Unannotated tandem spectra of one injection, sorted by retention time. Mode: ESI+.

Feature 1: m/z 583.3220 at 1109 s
97.1012 (2), 98.9840 (5), 109.1009 (2), 155.0100 (29), 167.9791 (14), 184.0728 (2), 283.2630 (4), 314.2745 (5), 341.3034 (12), 402.2248 (2), 437.2031 (56), 484.4592 (3), 498.2560 (100), 523.1182 (6)

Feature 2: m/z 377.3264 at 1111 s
133.0855 (15), 178.0410 (8), 195.1224 (16), 204.0576 (7), 206.0727 (6), 233.0833 (45), 235.0802 (8), 236.0847 (11), 238.2163 (7), 278.1667 (6), 294.1615 (15), 348.2107 (7), 359.2238 (100), 360.2145 (13)

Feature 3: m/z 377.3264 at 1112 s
133.0961 (3), 172.0936 (5), 173.1596 (3), 174.0354 (3), 195.0933 (21), 233.1320 (5), 236.1061 (4), 239.1013 (3), 247.0061 (3), 315.2195 (5), 317.2208 (5), 332.3458 (3), 359.2591 (100), 360.2367 (22)

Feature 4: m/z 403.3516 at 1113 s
210.0166 (5), 211.2214 (6), 216.0388 (4), 244.1386 (4), 255.1638 (4), 279.2767 (7), 283.2297 (33), 295.1986 (7), 329.1808 (13), 330.2235 (4), 347.1757 (6), 358.3795 (5), 361.4471 (8), 385.3543 (100)

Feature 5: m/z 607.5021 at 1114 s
183.9760 (78), 185.0323 (10), 265.1792 (9), 330.1946 (7), 427.2776 (9), 466.2832 (15), 519.7007 (10), 525.3124 (10), 546.3266 (10), 547.3615 (15), 551.1022 (11), 571.6653 (7), 589.5657 (100), 590.5040 (14)

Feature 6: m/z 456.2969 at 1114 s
142.8885 (3), 155.0105 (5), 184.0737 (7), 193.8136 (2), 215.1156 (2), 216.9625 (2), 243.2574 (3), 283.1039 (2), 283.2827 (3), 284.2855 (5), 293.7181 (3), 313.2731 (31), 314.2764 (25), 315.2791 (100)

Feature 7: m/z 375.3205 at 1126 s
107.0101 (7), 109.0421 (7), 124.9999 (16), 134.9911 (14), 142.0124 (32), 153.0538 (7), 155.0373 (40), 170.0396 (10), 171.0349 (17), 172.0349 (87), 173.0562 (16), 188.0812 (100), 216.0261 (44), 217.1599 (27)

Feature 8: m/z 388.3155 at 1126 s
163.0303 (18), 189.1290 (5), 201.1791 (20), 244.1188 (12), 271.1747 (5), 291.3220 (5), 307.2034 (5), 325.2607 (42), 343.2484 (100), 346.2668 (7), 352.2021 (7), 356.3011 (9), 370.2925 (25), 371.1287 (79)

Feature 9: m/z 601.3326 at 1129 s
262.0700 (17), 283.1950 (26), 319.3298 (24), 444.3695 (15), 453.2232 (18), 485.5026 (22), 499.1728 (14), 503.2353 (17), 527.7571 (15), 538.0852 (18), 544.2742 (14), 570.3404 (33), 582.6582 (20), 583.6838 (100)

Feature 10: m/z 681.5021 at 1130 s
256.1726 (6), 290.2715 (9), 292.2341 (38), 296.0749 (8), 310.3365 (15), 384.3646 (7), 540.5452 (7), 583.5359 (9), 623.4966 (100), 635.4022 (6), 636.3564 (7), 663.5184 (37), 664.4932 (8), 672.9818 (7)

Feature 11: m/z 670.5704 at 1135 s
184.1471 (20), 226.0182 (16), 359.1713 (20), 379.2393 (17), 498.3124 (41), 529.4819 (18), 610.2945 (50), 611.3441 (100), 615.4196 (16), 625.4039 (16), 627.4380 (28), 648.2313 (21), 652.4373 (64), 663.1131 (23)

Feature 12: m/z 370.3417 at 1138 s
106.0865 (5), 116.9676 (20), 118.9835 (2), 185.1595 (2), 195.0357 (100), 268.9492 (6), 285.0068 (3), 310.2229 (3), 310.9984 (4), 327.0794 (3), 328.0806 (18), 328.2338 (10), 329.2282 (7), 352.3170 (2)

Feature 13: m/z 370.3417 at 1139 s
129.0976 (17), 184.1496 (21), 195.0038 (42), 235.1203 (13), 255.0759 (22), 271.1918 (14), 275.2187 (18), 310.2846 (23), 311.2092 (81), 328.0878 (75), 329.1450 (20), 334.1724 (13), 352.2928 (100), 353.2382 (50)

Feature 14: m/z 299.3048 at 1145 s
193.0040 (15), 199.0879 (16), 199.9906 (10), 211.2466 (10), 239.2311 (16), 241.2238 (9), 243.0889 (9), 253.1157 (49), 255.2672 (15), 258.1113 (8), 263.1226 (11), 271.1470 (11), 281.2082 (99), 282.2443 (100)

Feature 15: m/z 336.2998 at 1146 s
148.0325 (5), 207.1113 (11), 212.1335 (5), 224.0777 (5), 253.0945 (8), 256.1903 (5), 264.0054 (5), 276.0933 (5), 291.2387 (10), 293.3072 (7), 302.1373 (8), 318.1784 (23), 319.2213 (100), 320.1716 (9)

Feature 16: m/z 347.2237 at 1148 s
144.0866 (4), 170.0144 (11), 205.9768 (30), 208.2055 (3), 264.0903 (49), 330.1805 (100)

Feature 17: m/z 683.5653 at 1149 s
197.9979 (13), 210.0811 (24), 256.2124 (11), 280.3052 (22), 294.2220 (19), 296.1480 (18), 354.3330 (15), 466.3630 (11), 563.5457 (14), 607.5671 (13), 625.3074 (100), 626.0051 (18), 665.3733 (29), 666.3932 (11)

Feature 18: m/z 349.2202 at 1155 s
142.1410 (2), 144.0956 (2), 170.0141 (13), 205.9930 (4), 206.9984 (4), 207.9998 (31), 265.1045 (5), 266.0846 (44), 331.2157 (17), 332.1504 (100)

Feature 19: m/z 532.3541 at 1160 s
146.9814 (6), 319.1079 (5), 327.2883 (3), 375.1709 (100), 389.3033 (2), 391.3103 (10), 431.2335 (80), 473.2637 (7), 487.2961 (26), 532.3497 (5)

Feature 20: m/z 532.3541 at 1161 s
391.2603 (12), 431.1873 (22), 473.2493 (5), 487.2300 (100), 514.3238 (9)

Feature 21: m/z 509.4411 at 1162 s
92.8880 (13), 95.0868 (14), 155.0102 (100), 184.0726 (40), 242.1574 (11), 278.7342 (12), 321.0258 (21), 347.2473 (13), 368.2958 (17), 389.3092 (17), 431.4888 (12), 460.7639 (13)

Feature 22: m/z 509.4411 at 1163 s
230.2196 (75), 368.3279 (12), 389.3712 (7), 411.3862 (12), 421.2910 (23), 422.2237 (100), 433.3585 (20), 449.3708 (17), 451.2896 (9), 453.2025 (36), 463.6684 (7), 477.4213 (9), 491.2981 (83), 492.2151 (12)

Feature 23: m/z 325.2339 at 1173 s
95.0855 (14), 97.1009 (7), 109.1014 (13), 123.1169 (12), 135.9548 (5), 159.1172 (5), 307.2053 (9), 308.1588 (19), 325.2344 (100)

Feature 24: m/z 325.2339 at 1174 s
153.0970 (6), 169.1815 (7), 219.1371 (6), 251.1277 (10), 253.2203 (6), 267.2524 (7), 268.1613 (7), 269.1859 (19), 279.2193 (17), 280.1566 (8), 283.1727 (16), 289.1756 (14), 290.1963 (8), 307.2538 (100)

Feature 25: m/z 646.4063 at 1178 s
183.9741 (100), 364.0403 (2), 390.2924 (3), 465.2764 (7), 466.2480 (17), 505.3860 (8), 541.1509 (3), 587.3401 (6), 603.4293 (3), 628.3569 (9)

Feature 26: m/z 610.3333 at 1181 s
149.0446 (16), 167.0551 (6), 221.0838 (29), 239.0943 (13), 281.0507 (17), 285.0090 (30), 299.0613 (19), 355.0693 (100), 400.9829 (11), 415.0360 (7), 425.3257 (71), 464.2221 (10), 525.2751 (22), 549.1315 (7)

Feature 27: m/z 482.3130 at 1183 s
104.0816 (3), 339.3747 (5), 340.2646 (4), 341.2484 (20), 419.2993 (2), 421.1392 (3), 462.3425 (4), 463.4514 (3), 464.2578 (100), 465.3049 (20)

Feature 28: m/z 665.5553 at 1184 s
296.2158 (8), 480.4764 (8), 523.4490 (7), 524.3876 (8), 525.2950 (14), 583.4854 (5), 589.4523 (33), 604.2358 (6), 605.2813 (14), 607.5016 (100), 608.2647 (5), 609.3792 (5), 647.4215 (18), 648.4691 (6)

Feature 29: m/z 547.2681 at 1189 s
221.0172 (21), 267.0531 (9), 313.2481 (12), 339.2735 (14), 484.2009 (16), 485.6962 (12), 487.3074 (13), 489.3550 (14), 490.2142 (19), 491.1485 (100), 502.1368 (11), 528.4331 (17), 529.3386 (73), 530.4146 (62)

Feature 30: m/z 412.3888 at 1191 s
133.0487 (9), 151.1122 (12), 220.0878 (17), 242.0942 (56), 260.1989 (10), 301.1110 (23), 301.1401 (47), 327.0796 (16), 328.0809 (44), 352.2186 (100), 352.3112 (15), 370.1263 (19), 373.2136 (15), 395.2139 (16)

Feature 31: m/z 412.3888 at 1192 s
123.0174 (5), 301.3059 (8), 352.2109 (30), 353.3698 (13), 355.0174 (17), 355.9677 (15), 356.8544 (19), 369.2839 (6), 383.3759 (9), 394.2377 (19), 395.2261 (100), 396.3755 (9)

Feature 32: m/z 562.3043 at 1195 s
313.3081 (7), 365.2042 (7), 421.3748 (16), 433.1407 (100), 499.2542 (16), 502.3887 (8), 503.4293 (6), 504.3784 (26), 506.2635 (53), 517.4174 (8), 543.4284 (11), 544.2837 (33), 545.2888 (13), 552.8328 (6)

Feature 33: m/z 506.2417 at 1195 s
97.1016 (3), 104.1069 (19), 109.1010 (3), 110.0593 (4), 123.1168 (3), 184.0731 (10), 198.9742 (4), 240.1001 (7), 251.8794 (3), 365.3041 (100), 373.2122 (5), 447.2723 (6), 461.0810 (12), 479.0930 (4)

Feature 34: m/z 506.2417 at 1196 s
198.9396 (61), 226.0178 (25), 240.2330 (22), 279.2562 (43), 313.0765 (22), 446.0871 (33), 447.2010 (25), 448.3644 (27), 457.3305 (21), 460.3048 (49), 476.2773 (67), 487.5129 (21), 488.3639 (100), 489.3542 (51)

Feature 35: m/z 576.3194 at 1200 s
111.0438 (2), 119.0854 (100), 133.0646 (15), 135.0799 (3), 263.1275 (14)

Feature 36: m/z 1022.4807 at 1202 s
633.2639 (14), 655.3665 (17), 673.3041 (18), 815.9845 (23), 902.5679 (43), 935.4335 (100), 936.5073 (70), 937.4967 (56), 946.8901 (19), 964.6320 (24), 977.3120 (20), 1004.0654 (50), 1005.8633 (19), 1012.9950 (21)

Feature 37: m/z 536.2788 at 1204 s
149.0447 (37), 167.0551 (9), 184.0730 (100), 221.0845 (8), 281.0507 (52), 299.0613 (70), 341.0171 (9), 344.9761 (15), 359.0291 (8), 378.0941 (23), 379.0963 (32), 415.0359 (25), 434.1568 (41), 435.1589 (99)

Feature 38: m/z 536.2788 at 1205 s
184.0589 (16), 281.0386 (16), 433.1308 (7), 434.1479 (34), 435.1441 (100), 435.7722 (5), 479.3336 (3), 480.2795 (14), 491.2421 (14), 492.1407 (3), 495.0278 (10), 503.1662 (21), 518.4941 (36), 519.1703 (45)

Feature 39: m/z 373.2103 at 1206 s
133.0252 (38), 167.0068 (34), 187.0638 (100), 197.0344 (14), 209.2273 (27), 227.2211 (8), 269.1860 (44), 287.2117 (17), 289.0592 (67), 315.0001 (35), 355.3528 (65), 356.1416 (18), 357.0396 (31)

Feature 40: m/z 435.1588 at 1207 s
154.0299 (16), 171.0857 (44), 280.1142 (7), 281.0891 (17), 320.8722 (16), 321.9945 (12), 322.9799 (77), 324.8279 (21), 335.0935 (11), 337.1321 (31), 378.1225 (32), 379.0544 (100), 417.1778 (15), 418.4092 (40)

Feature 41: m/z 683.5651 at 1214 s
172.0853 (20), 195.0136 (49), 210.1508 (17), 259.2440 (12), 277.1725 (23), 294.2732 (100), 296.1973 (21), 316.2419 (28), 354.3735 (16), 386.3201 (14), 596.3677 (25), 625.5388 (69), 665.4634 (42), 666.2057 (10)

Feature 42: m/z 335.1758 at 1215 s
123.0787 (18), 177.2070 (24), 179.0766 (16), 223.0663 (46), 233.1931 (22), 235.2396 (19), 237.0640 (20), 243.1925 (16), 271.2874 (25), 279.0696 (57), 299.3596 (19), 307.0605 (41), 317.3910 (100), 318.2563 (17)

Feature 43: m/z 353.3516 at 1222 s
263.2422 (2), 281.1993 (21), 299.2480 (2), 318.2355 (6), 335.2660 (14), 336.2675 (100), 353.3487 (73)

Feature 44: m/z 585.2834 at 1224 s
270.0993 (11), 283.2404 (14), 443.4604 (19), 481.4761 (13), 499.3548 (11), 522.3834 (17), 525.2674 (16), 527.4876 (20), 540.3419 (12), 550.2605 (18), 566.4151 (12), 567.3378 (100), 568.3159 (52), 576.9659 (29)

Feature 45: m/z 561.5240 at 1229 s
246.1922 (9), 263.1790 (8), 264.1794 (10), 265.3001 (8), 280.1938 (61), 281.2133 (100), 282.1838 (54), 364.2076 (8), 365.2269 (22), 421.2417 (5), 501.3941 (4), 503.3612 (3), 543.4091 (16), 544.4622 (7)

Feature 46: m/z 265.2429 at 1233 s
122.1183 (3), 135.1361 (4), 139.1219 (8), 151.1407 (11), 152.1465 (12), 166.1795 (5), 167.1672 (6), 177.1696 (5), 190.1011 (4), 192.1134 (4), 217.1943 (4), 219.1823 (7), 245.2273 (9), 247.1519 (100)

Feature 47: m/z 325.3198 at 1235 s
197.1182 (6), 242.1216 (12), 253.2199 (10), 267.0651 (13), 280.2827 (100), 307.2522 (55)

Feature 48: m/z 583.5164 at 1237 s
219.1805 (13), 263.2528 (9), 269.2794 (13), 287.2022 (35), 304.2117 (64), 341.2773 (35), 431.1699 (10), 432.7621 (10), 444.5153 (18), 476.4442 (21), 523.2919 (10), 565.2823 (100), 566.3024 (17), 574.3798 (13)

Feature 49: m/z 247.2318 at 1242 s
90.9656 (22), 109.0889 (55), 124.0889 (31), 134.0183 (100), 147.1117 (19), 149.1716 (17), 151.0865 (44), 162.1067 (72), 164.0108 (24), 165.1169 (48), 177.0196 (35), 190.2278 (23), 191.1425 (32), 205.2307 (68)

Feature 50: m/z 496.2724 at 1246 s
104.1069 (38), 184.0730 (100), 478.3277 (9)

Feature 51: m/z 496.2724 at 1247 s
134.9966 (7), 184.1246 (38), 257.0578 (5), 314.1264 (5), 324.3123 (9), 373.3574 (5), 422.2645 (5), 435.1069 (8), 437.3890 (5), 440.2961 (22), 478.5114 (100), 479.3396 (10), 482.2456 (5), 486.4639 (8)

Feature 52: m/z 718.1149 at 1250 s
532.3819 (14), 576.3684 (20), 619.5602 (10), 630.4033 (9), 657.5411 (8), 658.4324 (20), 661.0405 (17), 662.3406 (9), 681.7343 (9), 682.4952 (8), 699.4467 (55), 700.5011 (100), 701.2723 (16), 709.0527 (11)

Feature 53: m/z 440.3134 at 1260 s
155.0104 (3), 266.2841 (73), 267.2872 (37), 268.2908 (100), 284.2945 (23), 285.2984 (16), 286.3009 (45), 364.2600 (3), 365.2640 (5), 366.2671 (17), 422.2928 (33)

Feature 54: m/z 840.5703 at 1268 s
207.9575 (10), 619.4643 (4), 633.8234 (7), 655.6284 (100), 699.4316 (5), 717.5043 (5), 742.5647 (6), 753.3530 (17), 755.4036 (9), 781.6815 (5), 804.3849 (7), 808.4955 (4), 822.4158 (40), 823.5343 (22)

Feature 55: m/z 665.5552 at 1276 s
184.0690 (20), 477.3310 (11), 480.3424 (20), 491.7093 (12), 524.4735 (14), 526.4230 (14), 567.1057 (11), 580.0591 (15), 605.3635 (18), 607.5536 (100), 609.7560 (14), 622.4796 (27), 647.4517 (38), 648.4562 (14)

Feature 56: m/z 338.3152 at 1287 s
76.0964 (5), 111.0456 (7), 254.0677 (6), 260.2910 (5), 264.2137 (5), 267.2330 (5), 275.3163 (19), 279.2162 (8), 285.2449 (10), 292.9709 (6), 296.1554 (10), 303.2178 (62), 320.2939 (46), 321.1985 (100)

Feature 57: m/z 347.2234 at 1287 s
170.0473 (13), 206.0110 (33), 208.1616 (3), 264.0965 (49), 330.1648 (100)

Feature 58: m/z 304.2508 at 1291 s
180.1638 (3), 189.0544 (10), 195.1996 (3), 203.2610 (14), 204.1930 (3), 231.8856 (7), 241.1762 (4), 246.0474 (3), 268.1901 (4), 269.1814 (24), 286.1581 (9), 287.2520 (100)

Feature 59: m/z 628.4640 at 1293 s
133.0856 (46), 167.9795 (23), 264.2676 (12), 302.2092 (9), 332.2173 (9), 346.1960 (7), 347.2294 (18), 444.3456 (11), 445.3477 (28), 447.2231 (55), 457.3414 (8), 487.3377 (9), 508.2777 (26), 628.4700 (100)

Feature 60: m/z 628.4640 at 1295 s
302.2505 (14), 303.1642 (11), 341.2916 (27), 342.3417 (25), 343.3924 (8), 346.2292 (16), 445.3805 (20), 487.4053 (17), 508.3025 (100), 530.4435 (13), 567.3445 (23), 585.3334 (20), 610.4557 (33), 611.5201 (81)

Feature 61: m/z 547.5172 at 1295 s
146.9815 (100), 147.9849 (11), 176.1631 (3), 207.9982 (12), 211.0974 (3), 233.0749 (2), 266.1378 (4), 341.3044 (21), 342.3076 (50), 443.2531 (5), 461.2620 (23), 483.8026 (2), 487.2779 (9), 488.2820 (64)

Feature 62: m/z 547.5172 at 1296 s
341.1098 (3), 443.2738 (3), 487.2921 (15), 488.2399 (100), 489.3146 (3), 529.3008 (6), 530.2533 (4)

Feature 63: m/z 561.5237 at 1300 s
264.2072 (12), 265.2628 (11), 281.3168 (61), 282.3036 (55), 339.2080 (13), 487.3815 (23), 491.2334 (26), 498.4286 (20), 501.3207 (14), 503.0769 (28), 516.4145 (17), 526.3343 (12), 543.4580 (100), 544.5173 (25)

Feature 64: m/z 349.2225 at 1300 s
144.1585 (3), 170.0526 (13), 171.0175 (3), 206.0372 (6), 207.0528 (5), 208.0403 (34), 264.2254 (3), 265.1589 (11), 266.1183 (46), 331.2282 (29), 332.1811 (100)

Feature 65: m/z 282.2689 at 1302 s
151.0989 (2), 212.1687 (2), 245.2530 (3), 246.2621 (3), 247.1430 (44), 264.2020 (12), 265.2164 (100)

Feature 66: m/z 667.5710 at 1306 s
296.2891 (13), 351.1396 (15), 370.1635 (25), 387.1955 (14), 524.2093 (20), 526.4353 (24), 547.3662 (19), 573.5582 (23), 591.5787 (41), 604.1243 (14), 609.4308 (13), 623.3508 (21), 649.3727 (100), 650.2202 (22)

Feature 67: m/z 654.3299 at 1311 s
237.1084 (3), 369.1772 (9), 388.1624 (2), 542.2822 (5), 567.2245 (9), 580.9595 (4), 598.2343 (100), 599.4217 (5), 636.4473 (6), 637.2908 (59), 638.4370 (3)

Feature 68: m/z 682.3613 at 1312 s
393.0861 (5), 525.1807 (21), 526.1837 (4), 581.2426 (100), 582.2470 (27), 637.3054 (47), 638.3095 (15)

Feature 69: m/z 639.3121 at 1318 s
337.0236 (5), 338.0270 (5), 339.0283 (4), 393.0858 (6), 394.0891 (11), 395.0916 (10), 470.1217 (3), 471.1231 (5), 525.1842 (2), 526.1837 (19), 527.1862 (39), 582.2459 (21), 583.2488 (100), 639.3116 (10)

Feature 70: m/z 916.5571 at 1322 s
184.0730 (4), 263.2370 (3), 393.0850 (7), 525.1797 (26), 581.2421 (100), 582.2272 (2), 637.3033 (34)

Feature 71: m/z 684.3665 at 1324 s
219.0324 (5), 359.0293 (7), 416.8496 (5), 469.0929 (7), 493.9857 (5), 496.1415 (5), 525.1674 (10), 526.1813 (9), 527.1860 (16), 581.2317 (8), 582.2460 (29), 583.2480 (100), 639.3096 (60), 654.9958 (5)

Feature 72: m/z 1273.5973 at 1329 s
525.2032 (17), 581.2029 (47), 637.2883 (100), 638.3477 (2)

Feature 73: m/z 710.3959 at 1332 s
342.2185 (14), 427.2660 (44), 601.6379 (24), 612.4191 (22), 640.4570 (100), 659.3083 (48), 664.6179 (22), 667.3865 (34), 682.2897 (55)

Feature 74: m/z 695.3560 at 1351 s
184.0596 (16), 510.3409 (15), 551.5864 (21), 553.2548 (17), 554.4797 (21), 619.2748 (19), 631.7296 (20), 636.4338 (37), 637.3748 (18), 641.3809 (41), 676.4882 (38), 677.5119 (100), 678.5217 (35), 686.8208 (21)

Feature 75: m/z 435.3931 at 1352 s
154.0590 (42), 171.0873 (100), 322.8942 (3), 400.3365 (3), 417.3647 (6), 418.3620 (78)

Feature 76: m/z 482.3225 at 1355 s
121.0689 (4), 166.1557 (3), 191.1116 (7), 221.2187 (5), 276.1627 (4), 277.3335 (4), 296.3309 (4), 341.3315 (100), 422.2685 (4), 435.4244 (8), 450.4369 (6), 463.5393 (15), 464.4034 (43), 479.9920 (9)

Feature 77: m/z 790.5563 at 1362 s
184.0265 (9), 325.9559 (12), 468.1442 (12), 594.5062 (9), 605.5349 (100), 606.8561 (10), 636.2316 (18), 649.5725 (47), 687.2299 (19), 692.6172 (28), 744.5632 (19), 754.6235 (10), 772.4396 (72), 773.5129 (29)

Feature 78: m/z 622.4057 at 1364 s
183.9655 (100), 265.0415 (4), 282.2459 (4), 296.3377 (4), 340.0176 (4), 354.4134 (7), 554.3616 (4), 562.4359 (18), 563.3889 (8), 566.4066 (17), 594.3730 (2), 604.8114 (10), 605.6036 (5), 610.0361 (6)

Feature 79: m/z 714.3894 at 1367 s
181.0259 (29), 189.0311 (5), 227.0467 (5), 245.0936 (9), 283.1095 (15), 283.2630 (3), 313.1200 (40), 339.1718 (3), 369.1822 (100), 383.1982 (4), 501.1437 (5), 557.2064 (53), 613.2690 (67), 669.3315 (24)

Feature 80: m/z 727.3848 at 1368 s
104.1066 (8), 132.9048 (4), 184.0728 (71), 219.1747 (17), 313.1211 (10), 316.0330 (4), 341.3031 (5), 369.1814 (42), 422.9126 (4), 543.3616 (4), 557.2079 (27), 613.2682 (85), 669.3303 (100), 727.3885 (5)

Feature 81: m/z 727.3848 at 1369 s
184.0263 (4), 379.1876 (3), 569.2805 (2), 606.6268 (2), 628.5689 (17), 629.5039 (6), 667.6077 (7), 668.6823 (10), 669.3330 (100), 671.0714 (3), 691.6154 (2), 708.3937 (2), 709.3344 (7), 718.6293 (3)

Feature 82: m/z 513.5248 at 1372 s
177.0164 (6), 195.1039 (6), 256.2256 (19), 257.3055 (100), 258.2948 (43), 265.2717 (8), 277.2806 (7), 339.1299 (9), 359.3077 (6), 470.3658 (12), 481.3149 (9), 495.4509 (52), 496.5122 (10), 505.3959 (8)

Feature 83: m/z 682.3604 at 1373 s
291.1697 (46), 416.3767 (72), 494.5120 (44), 507.3518 (44), 525.3866 (70), 559.4445 (47), 583.5524 (59), 584.4441 (42), 595.4467 (50), 627.2821 (72), 636.6669 (100), 663.5115 (62), 664.3259 (97), 666.9551 (61)

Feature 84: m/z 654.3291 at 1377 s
228.1086 (45), 341.2806 (92), 364.4378 (55), 366.4315 (47), 388.1326 (100), 466.0137 (92), 485.4472 (45), 515.6176 (46), 523.2681 (52), 526.7096 (72), 532.4686 (71), 612.5436 (62), 636.4026 (93), 639.3704 (44)

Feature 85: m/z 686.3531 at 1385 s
184.0235 (99), 267.2656 (29), 409.2190 (38), 458.4485 (28), 545.3834 (34), 557.2849 (26), 612.2499 (29), 625.1031 (41), 626.4563 (28), 640.4277 (49), 658.7343 (53), 667.7744 (73), 668.4868 (100), 669.4802 (50)

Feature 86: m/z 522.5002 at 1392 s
104.1069 (12), 159.0650 (6), 184.0730 (72), 224.9787 (17), 266.9888 (19), 267.2477 (14), 276.2535 (13), 276.7535 (5), 394.8757 (100), 395.3776 (45), 403.8808 (33), 404.3813 (24), 460.2065 (4), 462.2244 (28)

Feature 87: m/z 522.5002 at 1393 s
184.0048 (11), 324.2101 (11), 341.3501 (8), 364.2986 (8), 394.9175 (98), 431.2345 (8), 440.4348 (8), 461.3719 (15), 462.2511 (100), 464.2056 (12), 478.5164 (9), 486.4602 (10), 504.2937 (69), 505.1298 (14)

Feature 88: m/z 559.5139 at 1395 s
267.2483 (7), 280.3040 (5), 304.2191 (11), 417.3372 (7), 418.4247 (41), 421.3654 (7), 461.3370 (19), 496.4403 (6), 498.3384 (10), 501.4330 (7), 515.4467 (8), 541.4984 (100), 542.4146 (39), 550.6650 (30)

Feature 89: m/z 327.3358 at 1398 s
147.1283 (5), 207.2015 (4), 215.2228 (4), 251.0070 (100), 255.2234 (19), 261.2910 (6), 267.1937 (13), 268.2374 (5), 281.1839 (17), 282.2993 (11), 291.2406 (5), 299.2509 (4), 309.3279 (63), 310.3078 (67)

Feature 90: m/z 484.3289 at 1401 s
95.0853 (5), 109.1011 (4), 123.1171 (4), 139.9130 (3), 184.0728 (4), 296.1645 (3), 310.3108 (4), 312.3155 (6), 341.3043 (30), 342.3077 (22), 343.3107 (100), 394.2072 (3), 417.8685 (3), 441.4138 (3)

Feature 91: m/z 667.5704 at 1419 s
279.1415 (33), 294.2716 (21), 296.2096 (46), 526.4991 (35), 527.4147 (53), 591.2128 (25), 607.2153 (59), 609.5402 (100), 624.3057 (18), 625.3265 (20), 631.5062 (18), 632.1154 (27), 635.7922 (18), 649.3004 (69)

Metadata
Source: Mus musculus
MS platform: LTQ Orbitrap Velos
Preparation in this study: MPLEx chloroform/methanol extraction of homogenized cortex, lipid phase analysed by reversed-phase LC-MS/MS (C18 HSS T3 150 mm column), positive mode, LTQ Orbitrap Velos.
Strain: C57BL/6J
Time: 2 days
Extract: MPLEx chloroform/methanol, lipid phase
Treatment: West Nile virus E218A mutant
Material: brain cortex
Method: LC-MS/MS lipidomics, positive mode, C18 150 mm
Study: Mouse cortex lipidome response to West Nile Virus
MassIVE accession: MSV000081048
